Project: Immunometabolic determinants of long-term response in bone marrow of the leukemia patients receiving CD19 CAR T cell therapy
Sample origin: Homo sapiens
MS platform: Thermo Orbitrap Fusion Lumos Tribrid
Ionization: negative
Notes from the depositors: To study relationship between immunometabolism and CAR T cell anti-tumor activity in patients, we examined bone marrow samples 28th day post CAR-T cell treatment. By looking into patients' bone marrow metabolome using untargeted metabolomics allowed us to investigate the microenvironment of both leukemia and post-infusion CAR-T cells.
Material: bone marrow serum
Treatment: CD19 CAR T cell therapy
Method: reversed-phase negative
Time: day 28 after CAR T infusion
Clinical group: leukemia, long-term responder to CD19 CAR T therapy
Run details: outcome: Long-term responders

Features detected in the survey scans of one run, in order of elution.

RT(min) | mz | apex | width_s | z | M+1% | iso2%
0.04 | 562.7271 | 9.7e5 | 3 | 1 | 23 | -
0.04 | 599.7174 | 8.3e5 | 7 | - | - | -
0.04 | 708.6579 | 7.8e5 | 3 | 1 | 30 | 36
0.04 | 671.6488 | 4.8e5 | 4 | - | - | -
0.04 | 414.8017 | 4.4e5 | 4 | - | - | -
0.04 | 780.5876 | 3.1e5 | 3 | - | - | -
0.04 | 597.7217 | 2.4e5 | 6 | 1 | 57 | -
0.04 | 706.6617 | 2.3e5 | 3 | - | - | -
0.04 | 588.6915 | 2.2e5 | 3 | - | - | -
0.04 | 707.6610 | 2.2e5 | 3 | - | - | -
0.04 | 454.7891 | 2.1e5 | 10 | - | - | -
0.04 | 654.6787 | 2.1e5 | 3 | - | - | -
0.04 | 336.8398 | 2.0e5 | 2 | - | - | -
0.04 | 387.8421 | 2.0e5 | 3 | - | - | -
0.04 | 475.7801 | 2.0e5 | 3 | - | - | -
0.04 | 102.9336 | 1.9e5 | 31 | - | - | -
0.04 | 188.9130 | 1.9e5 | 6 | - | - | -
0.04 | 304.9091 | 1.9e5 | 10 | - | - | -
0.04 | 782.5876 | 1.8e5 | 2 | - | - | -
0.05 | 415.8008 | 3.5e5 | 5 | - | - | -
0.05 | 472.7607 | 3.2e5 | 5 | - | - | -
0.05 | 408.8233 | 3.0e5 | 6 | - | - | -
0.05 | 561.7310 | 2.0e5 | 3 | - | - | -
0.05 | 270.8661 | 2.0e5 | 8 | - | - | -
0.05 | 298.8352 | 1.9e5 | 6 | - | - | -
0.05 | 544.6904 | 1.8e5 | 4 | - | - | -
0.06 | 472.8338 | 2.4e5 | 7 | - | - | -
0.07 | 258.9158 | 4.9e5 | 13 | - | - | -
0.07 | 342.8713 | 3.3e5 | 11 | - | - | -
0.07 | 318.8676 | 3.2e5 | 11 | - | - | -
0.07 | 348.8435 | 2.4e5 | 14 | - | - | -
0.08 | 320.8866 | 5.1e5 | 11 | - | - | -
0.08 | 182.8967 | 3.5e5 | 12 | - | - | -
0.08 | 343.8703 | 2.8e5 | 13 | - | - | -
0.08 | 464.7984 | 2.2e5 | 7 | - | - | -
0.08 | 207.9187 | 1.9e5 | 10 | - | - | -
0.08 | 412.8545 | 1.8e5 | 19 | - | - | -
0.08 | 362.7837 | 1.8e5 | 5 | - | - | -
0.08 | 451.7914 | 2.9e5 | 9 | - | - | -
0.08 | 667.7051 | 2.6e5 | 7 | - | - | -
0.08 | 601.7180 | 2.5e5 | 8 | - | - | -
0.08 | 656.7155 | 1.8e5 | 9 | 1 | 30 | -
0.09 | 494.7904 | 2.8e5 | 9 | - | - | -
0.09 | 600.7199 | 1.7e5 | 7 | - | - | -
0.10 | 180.8998 | 1.1e6 | 12 | - | - | -
0.10 | 136.9098 | 7.2e5 | 12 | - | - | -
0.10 | 521.7738 | 5.7e5 | 12 | 1 | 17 | 23
0.10 | 466.7949 | 3.5e5 | 10 | - | - | -
0.10 | 138.9069 | 2.5e5 | 12 | - | - | -
0.10 | 607.7249 | 2.2e5 | 11 | 1 | 35 | -
0.11 | 290.8538 | 3.8e5 | 18 | 1 | 17 | -
0.11 | 455.7871 | 3.6e5 | 15 | - | - | -
0.11 | 452.7903 | 1.9e5 | 12 | - | - | -
0.12 | 420.7900 | 2.6e5 | 11 | - | - | -
0.15 | 134.8654 | 7.8e5 | 10 | - | - | -
0.15 | 170.8710 | 2.2e5 | 14 | - | - | -
0.15 | 126.8811 | 2.1e5 | 13 | - | - | -
0.17 | 297.8274 | 2.8e5 | 16 | - | - | -
0.17 | 294.8308 | 1.6e5 | 18 | - | - | -
0.18 | 498.7841 | 8.7e5 | 17 | 1 | 15 | 29
0.18 | 305.8609 | 4.5e5 | 17 | - | - | -
0.18 | 375.8434 | 4.4e5 | 19 | - | - | -
0.18 | 159.8940 | 2.2e5 | 51 | - | - | -
0.18 | 154.9743 | 1.9e5 | 46 | - | - | -
0.18 | 496.7890 | 1.9e5 | 17 | - | - | -
0.18 | 156.8949 | 1.9e5 | 51 | - | - | -
0.18 | 306.8594 | 1.7e5 | 23 | - | - | -
0.19 | 132.8679 | 9.4e5 | 10 | - | - | -
0.19 | 114.9517 | 5.9e5 | 21 | - | - | -
0.19 | 461.7946 | 5.0e5 | 17 | 1 | 21 | -
0.19 | 469.7813 | 3.5e5 | 28 | 1 | 15 | -
0.19 | 407.7816 | 3.3e5 | 19 | - | - | -
0.19 | 162.8935 | 3.0e5 | 52 | - | - | -
0.19 | 136.8629 | 2.9e5 | 10 | - | - | -
0.19 | 263.8660 | 2.1e5 | 17 | - | - | -
0.20 | 385.8332 | 2.3e5 | 16 | - | - | -
0.20 | 370.7914 | 2.1e5 | 17 | 1 | 26 | -
0.20 | 160.8928 | 2.0e5 | 51 | - | - | -
0.20 | 348.8608 | 1.8e5 | 38 | - | - | -
0.21 | 180.9735 | 5.6e5 | 44 | - | - | -
0.26 | 190.8885 | 2.1e5 | 50 | - | - | -
0.27 | 118.9269 | 2.9e5 | 11 | - | - | -
0.28 | 161.0456 | 1.7e5 | 52 | - | - | -
0.30 | 178.9779 | 4.9e5 | 43 | - | - | -
0.30 | 309.8567 | 3.5e5 | 42 | - | - | -
0.30 | 350.8585 | 2.7e5 | 40 | - | - | -
0.30 | 353.8559 | 1.8e5 | 39 | - | - | -
0.31 | 197.9025 | 2.7e5 | 43 | - | - | -
0.32 | 216.8537 | 2.4e5 | 40 | - | - | -
0.32 | 342.8250 | 2.1e5 | 39 | - | - | -
0.33 | 311.8336 | 1.8e5 | 37 | - | - | -
0.33 | 278.8531 | 1.6e5 | 39 | - | - | -
0.41 | 129.9364 | 8.3e5 | 37 | - | - | -
0.41 | 209.9268 | 4.1e5 | 47 | - | - | -
0.44 | 163.9415 | 2.5e5 | 47 | - | - | -
0.45 | 261.8509 | 1.0e6 | 39 | - | - | -
0.45 | 173.9262 | 6.5e5 | 37 | - | - | -
0.45 | 285.9085 | 3.8e5 | 46 | - | - | -
0.46 | 420.8415 | 4.7e5 | 39 | - | - | -
0.46 | 432.7918 | 1.8e5 | 38 | - | - | -
